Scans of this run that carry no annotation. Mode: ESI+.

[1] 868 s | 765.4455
>50%: [127.0153; 227.0679; 339.2891; 401.2086; 465.2971; 639.4379]
15-50%: [245.0936; 309.2786]
4-15%: [189.0310; 197.0572; 241.0621; 301.1562; 527.2164]
<4%: [765.4357]

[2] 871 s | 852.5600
>50%: [765.5204]
15-50%: [639.3958; 834.4622]
4-15%: [465.3013; 552.0789; 764.6942; 796.5157; 835.6833]
<4%: [634.4138]

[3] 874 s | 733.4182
>50%: [433.2784]
15-50%: [495.1857; 677.3277]

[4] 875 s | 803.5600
>50%: [219.1610; 220.1276; 786.3776]
15-50%: [221.1832]
4-15%: [203.2106; 729.5364; 730.4799; 785.1013]
<4%: [204.0272; 560.9978; 784.1257]

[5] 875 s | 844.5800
>50%: [408.3167; 726.2987; 728.6320; 729.2740; 788.3901; 808.3882; 826.4346]
15-50%: [409.4643; 425.0634; 514.4259; 546.3571; 588.5422; 604.6793; 623.4858; 626.2738; 672.5583; 700.6938; 714.8716; 725.1817; 727.1045; 740.3512; 748.3511; 759.2460; 760.1167; 774.9360; 784.7767; 785.8241; 786.9770; 806.2707; 819.3271; 830.2050]
4-15%: [219.2585; 505.0946; 540.9550; 693.5175; 799.9584]

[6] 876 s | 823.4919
>50%: [823.4860]
4-15%: [339.2893; 465.2972; 639.4364]
<4%: [106.0560; 107.9706; 144.1836; 176.9011; 227.0688; 244.8562; 340.8793; 357.1466; 401.2090; 491.4196; 543.6639; 570.2175; 604.3234; 605.3215]

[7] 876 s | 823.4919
>50%: [765.4374]
15-50%: [465.2726; 639.4044]
4-15%: [604.3611; 605.2906; 764.8079]
<4%: [767.4235]

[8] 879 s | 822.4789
>50%: [604.2756; 766.4448]
15-50%: [764.5803; 794.5687]
4-15%: [257.2079; 370.2356; 385.9714; 548.3340; 588.2930; 736.8311; 737.7346; 762.3557; 763.7751; 804.7693; 805.6928]
<4%: [704.2004]

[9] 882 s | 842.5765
>50%: [842.5850]
15-50%: [711.0651; 784.7354; 806.6440; 824.7248]
4-15%: [468.4111; 486.2940; 491.2108; 495.9152; 516.3313; 529.8031; 561.1141; 576.0697; 622.2974; 669.4415; 674.8751; 680.3863; 686.1412; 695.8904; 705.2940; 726.4605; 752.8151; 753.7027; 757.0941; 758.0442; 774.3348; 778.0302; 782.3987; 783.7459; 785.4047; 796.7239; 798.1412; 798.9449; 800.0054; 810.2988; 825.6763]

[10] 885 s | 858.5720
>50%: [772.9245; 799.6653; 800.7453; 822.4262; 840.6553]
15-50%: [184.0150; 640.3669; 641.2247; 755.3590; 756.3381; 758.3016; 773.8705; 776.4778; 795.4155; 798.1323; 798.9381; 801.4055; 802.4582; 812.2568; 826.5086; 841.4504]
4-15%: [459.2568; 539.1945; 556.3612; 557.5151; 633.6384; 720.3394; 737.6020; 740.3187; 742.1566; 746.5075; 784.4828; 796.8265; 814.1782; 815.1740; 816.8399]

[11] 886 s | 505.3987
>50%: [407.3636; 487.2674; 488.2913; 496.9612]
15-50%: [408.3703; 445.3232; 447.3039; 469.1670; 470.1460]
4-15%: [223.2000; 283.1821; 308.2553; 375.0289; 378.3876; 385.3522; 387.3217; 389.1673; 393.2984; 415.3484; 417.2726; 417.9408; 419.9749; 421.0323; 436.5022; 446.2743; 448.0535; 459.4387; 460.3416; 461.2959; 473.2829; 475.2055; 482.7995; 485.2210; 489.3032; 495.8513; 498.3672]

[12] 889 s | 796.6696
>50%: [440.1341; 496.1966; 670.6625]
15-50%: [314.1260; 482.5061]
4-15%: [182.0322; 369.1825; 370.1887; 497.1992; 614.6000]
<4%: [313.1197]

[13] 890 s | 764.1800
>50%: [536.9681]
15-50%: [92.0408; 110.0141; 163.9630; 171.1227; 184.0978; 187.1010; 197.1431; 275.8707; 377.1227; 389.1032; 415.3066; 423.8115; 447.3956; 480.0611; 535.9679; 586.7913; 666.7175; 760.7859]

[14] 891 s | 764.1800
>50%: [747.0263]
4-15%: [657.1948; 729.1078; 733.5055; 745.3414]
<4%: [656.4496]

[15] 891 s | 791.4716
>50%: [433.2703]
15-50%: [195.0418; 439.1273; 495.1899]
4-15%: [263.9574; 378.0583; 677.7222; 733.4194]
<4%: [109.9018; 134.8300; 136.8782; 249.8354; 370.1600; 411.6931; 440.6915; 536.9650; 591.1879; 651.9516; 707.1569]

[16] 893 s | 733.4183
>50%: [433.2788]
15-50%: [495.1895; 677.3457]

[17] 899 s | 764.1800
>50%: [400.9855; 401.9831; 402.9822]
15-50%: [131.8865; 149.0443; 189.7985; 223.0630; 250.1754; 278.7945; 281.0543; 316.9086; 326.6577; 429.0242; 429.6888; 440.4521; 462.9510; 472.2107; 477.0001; 491.0523; 536.9704; 557.1980; 603.4377; 624.4284; 723.2557]

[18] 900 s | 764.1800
>50%: [729.0626; 747.0933]
4-15%: [581.1337; 638.6134; 657.1003; 713.0806; 733.3653; 746.4493]
<4%: [373.0380; 507.0463; 580.1223; 704.1763; 704.9984; 706.0966; 745.4138]

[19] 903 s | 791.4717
>50%: [491.2980; 665.4923; 733.4839]
4-15%: [706.1759; 773.8060; 774.7169]
<4%: [402.2462; 510.3238; 731.1490]

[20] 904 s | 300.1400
>50%: [282.1719; 283.2663]
15-50%: [226.2837; 242.1435; 244.9075]
4-15%: [88.0743; 214.9477; 219.1947; 233.0711; 239.9783; 241.0868; 244.1913; 258.1896; 258.9633; 260.0452; 264.0905; 265.1826; 285.2004]
<4%: [81.1091; 137.0993; 212.8702]

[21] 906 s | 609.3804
>50%: [419.3447; 475.3437]
15-50%: [548.6852; 549.5710; 553.3704; 590.5531; 591.7855]
4-15%: [267.2772; 309.2657; 311.2614; 313.3751; 335.3508; 342.9973; 352.2780; 353.3192; 363.1779; 381.9517; 399.1834; 463.3798; 471.4989; 489.4610; 505.1190; 509.9925; 515.4523; 524.0662; 524.9843; 526.8066; 532.5964; 550.8876; 551.7544; 552.4622; 562.4846; 568.6854; 592.6399; 601.1086]
<4%: [491.3156]

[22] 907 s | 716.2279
>50%: [237.0793; 341.0177; 355.0700]
15-50%: [266.9990; 281.0510; 285.0095; 359.0285; 429.0878]
4-15%: [147.0658; 149.0449; 207.0322; 221.0840; 223.0637; 225.0431; 299.0617; 371.1006]

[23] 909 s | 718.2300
>50%: [431.0626; 669.1299; 683.1298]
15-50%: [429.0669; 430.0745; 445.0734; 447.0881; 652.9886; 668.3121]
4-15%: [281.0096; 297.1466; 355.0553; 356.0562; 357.1031; 371.0517; 372.0842; 373.0660; 446.1172; 521.1027]
<4%: [299.1003; 667.0569]

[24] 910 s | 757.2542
>50%: [457.1246; 672.3304; 697.1901; 700.4011; 701.6784; 721.2892]
15-50%: [282.1891; 310.2968; 311.9705; 418.3187; 429.3165; 436.3091; 443.2525; 458.1428; 469.0317; 492.2286; 493.1093; 507.3575; 518.1738; 603.3547; 631.4207; 673.9210; 684.3936; 688.5837; 694.4533; 698.6379; 699.2518; 711.5857; 715.1856; 719.4027; 722.3173; 731.5748; 737.0386; 738.5864; 739.4929]
4-15%: [614.8055]

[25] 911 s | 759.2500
>50%: [459.2789]
15-50%: [495.2061]
4-15%: [333.1811; 347.2454; 361.3159; 375.1143; 389.2346; 701.4473; 703.4745; 742.6253]
<4%: [331.1094; 439.1116; 699.1496]

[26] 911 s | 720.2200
>50%: [671.0248]
15-50%: [431.0568; 432.0244; 433.0854; 449.0585; 685.1195]
4-15%: [357.0582; 358.1299; 359.0354; 373.1597; 374.1695; 375.1843; 429.0654; 430.1167; 446.1594; 447.1144; 448.0922; 523.1993; 654.9954; 669.4580]
<4%: [299.1663; 355.1248; 371.0377; 372.1196; 445.1979]

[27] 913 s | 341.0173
>50%: [324.9205; 325.9349]
4-15%: [323.2652]
<4%: [327.1927]

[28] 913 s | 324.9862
>50%: [114.0620; 307.2507]
15-50%: [121.0955; 149.0920; 205.1707; 252.9881; 255.2908; 289.2966; 293.2771; 306.1068; 310.2033]
4-15%: [70.9769; 80.9036; 86.0186; 115.0070; 155.1767; 181.2349; 198.1202; 207.0452; 219.1617; 223.2638; 226.1501; 230.9921; 241.2590; 256.9855; 283.0641; 284.2150; 288.3315]

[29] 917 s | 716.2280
>50%: [237.0790; 341.0171; 355.0695]
15-50%: [223.0630; 266.9990; 281.0507; 285.0092; 359.0282]
4-15%: [147.0653; 149.0446; 207.0314; 221.0839; 225.0426; 299.0607; 371.1001; 429.0876]

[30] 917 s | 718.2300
>50%: [237.0788; 355.0700; 357.0674]
15-50%: [149.0450; 223.0631; 238.0802; 239.0752; 266.9994; 281.0513; 283.0482; 285.0084; 341.0172; 342.0176; 343.0147; 356.0696; 359.0279; 361.0251; 431.0844]
4-15%: [147.0645; 160.1877; 169.0536; 197.0336; 207.0303; 225.0540; 268.9971; 282.0506; 287.0170; 299.0610; 301.0612; 360.0289; 371.0956; 373.1017; 392.4193; 414.3497; 429.0872; 464.6804]

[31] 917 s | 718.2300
>50%: [669.0158]
15-50%: [429.0836; 430.0797; 431.0881; 447.0889; 683.2604]
4-15%: [355.1106; 356.0500; 357.0856; 371.0865; 372.1327; 373.0671; 445.0721; 446.0754; 521.1249; 653.1174; 682.3469]
<4%: [281.1348; 667.2490]

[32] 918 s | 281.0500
>50%: [206.2366; 207.1065; 263.2596]
15-50%: [150.0147; 204.9943]
4-15%: [105.0387; 141.0032; 144.0525; 147.0708; 148.9212; 151.0932; 180.0287; 181.1951; 182.9993; 196.8636; 221.1110; 223.2124; 225.1193; 239.2721; 245.1915; 261.0059; 267.0973]
<4%: [123.9273; 168.0794]

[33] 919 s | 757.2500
>50%: [457.2430; 469.3867; 511.3907; 673.1583; 674.4999; 697.4129; 699.5536; 722.6580]
15-50%: [312.8380; 358.0867; 426.1400; 456.1757; 475.3463; 478.6568; 502.7919; 535.0886; 539.5980; 584.1625; 639.3981; 671.9480; 680.5626; 686.8401; 692.3564; 695.7800; 713.4910; 719.1063; 721.3611; 738.9364; 740.6526]
4-15%: [294.9297; 310.2473; 367.3381; 629.6857; 630.6382; 700.6649; 715.0193]

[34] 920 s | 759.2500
>50%: [459.2767; 495.0301]
15-50%: [617.5362; 632.5269; 644.1796; 647.5043; 665.1049; 674.7870; 699.3418; 700.3815; 701.5479; 741.2535; 741.8774]
4-15%: [266.0610; 319.1226; 333.2346; 443.2875; 453.5406; 545.2119; 594.9301; 631.4533; 633.5582; 640.5732; 642.5376; 667.4244; 670.7192; 673.6387; 703.1998; 706.1107; 714.8597; 720.9244; 723.1804; 728.6291; 740.0021; 742.5068; 750.0797]

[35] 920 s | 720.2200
>50%: [671.0591; 685.2922]
15-50%: [373.0020; 431.1053; 432.0841; 433.1602; 447.1987; 449.1774]
4-15%: [283.0467; 299.1237; 356.1489; 357.0521; 359.0945; 371.1703; 374.0170; 375.1026; 429.1074; 430.1711; 448.2706; 655.1850; 669.5133]
<4%: [358.0959; 446.1127; 522.2651; 653.5065; 683.2786; 684.2536]

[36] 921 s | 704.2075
>50%: [355.0697]
15-50%: [223.0634; 266.9987; 281.0508; 285.0092; 341.0173]
4-15%: [149.0447; 207.0320; 225.0438; 299.0614; 359.0283; 371.1005; 429.0882]

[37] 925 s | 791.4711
>50%: [495.1905; 607.4116]
15-50%: [439.1281]
4-15%: [313.1192; 369.1845; 419.2548; 733.4277; 791.4662]

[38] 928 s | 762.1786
>50%: [744.9821]
15-50%: [655.0168; 727.0220]
4-15%: [623.0432; 638.9969; 711.0534]
<4%: [745.8838]

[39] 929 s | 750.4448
>50%: [733.3615]
<4%: [691.5765]

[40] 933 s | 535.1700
>50%: [517.1347]
15-50%: [475.3532; 499.0336; 518.2466; 526.8910]
4-15%: [119.0645; 345.1859; 419.7216; 450.0686; 450.8324; 461.2318; 477.0824; 490.5982]
<4%: [137.1169; 187.1402; 452.1706; 453.2984; 489.3335; 492.6596; 501.3786; 502.6557]

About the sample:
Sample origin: Homo sapiens
Instrument: LTQ Velos ETD
Material: cerebrospinal fluid
Method: LC-MS/MS lipidomics, positive mode
Clinical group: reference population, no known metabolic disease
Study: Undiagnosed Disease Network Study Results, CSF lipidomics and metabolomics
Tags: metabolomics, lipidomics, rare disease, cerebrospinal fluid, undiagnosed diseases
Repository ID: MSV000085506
